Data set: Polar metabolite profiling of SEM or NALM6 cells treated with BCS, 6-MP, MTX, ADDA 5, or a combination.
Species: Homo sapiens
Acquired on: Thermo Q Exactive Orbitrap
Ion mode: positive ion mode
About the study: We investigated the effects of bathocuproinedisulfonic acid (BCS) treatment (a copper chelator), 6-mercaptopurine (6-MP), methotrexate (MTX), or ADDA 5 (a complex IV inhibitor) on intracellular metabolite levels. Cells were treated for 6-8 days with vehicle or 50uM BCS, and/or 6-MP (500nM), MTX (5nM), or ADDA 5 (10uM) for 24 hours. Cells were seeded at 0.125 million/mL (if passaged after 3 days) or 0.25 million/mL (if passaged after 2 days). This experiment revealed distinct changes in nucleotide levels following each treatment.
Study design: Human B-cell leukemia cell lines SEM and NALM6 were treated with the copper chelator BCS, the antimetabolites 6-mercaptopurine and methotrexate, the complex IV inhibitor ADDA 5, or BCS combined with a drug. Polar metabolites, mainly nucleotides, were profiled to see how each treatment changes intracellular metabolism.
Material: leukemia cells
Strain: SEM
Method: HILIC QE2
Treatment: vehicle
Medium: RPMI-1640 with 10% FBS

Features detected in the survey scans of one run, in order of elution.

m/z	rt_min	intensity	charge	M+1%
124.099	5.78	1.5e5	-	-
127.061	5.80	1.6e6	-	-
353.116	5.80	9.9e5	-	-
89.997	5.80	5.8e5	-	-
124.123	5.80	4.6e5	-	-
332.097	5.80	4.3e5	-	-
276.071	5.80	4.1e5	-	-
413.082	5.80	3.2e5	-	-
140.034	5.80	2.4e5	-	-
398.976	5.80	2.3e5	-	-
246.060	5.80	2.3e5	-	-
90.108	5.80	1.8e5	-	-
103.500	5.80	1.7e5	-	-
371.108	5.80	1.2e5	-	-
309.126	5.83	2.0e5	-	-
544.032	5.83	1.6e5	-	-
124.105	5.83	1.5e5	-	-
101.035	5.85	1.3e6	-	-
119.082	5.85	1.2e6	-	-
76.039	5.85	1.1e6	-	-
100.087	5.85	7.6e5	-	-
124.101	5.85	1.8e5	-	-
158.045	5.88	1.2e6	-	-
285.072	5.88	1.1e6	-	-
245.076	5.88	9.0e5	-	-
215.066	5.88	8.5e5	-	-
138.116	5.88	7.9e5	-	-
319.020	5.88	6.5e5	-	-
275.087	5.88	5.1e5	-	-
367.004	5.88	4.7e5	-	-
359.108	5.88	4.3e5	-	-
162.076	5.88	3.6e5	-	-
361.124	5.88	3.4e5	-	-
124.063	5.88	3.3e5	-	-
305.097	5.88	3.1e5	-	-
260.076	5.88	2.8e5	-	-
229.082	5.88	2.8e5	-	-
285.108	5.88	2.8e5	-	-
454.054	5.88	2.7e5	-	-
341.097	5.88	2.7e5	-	-
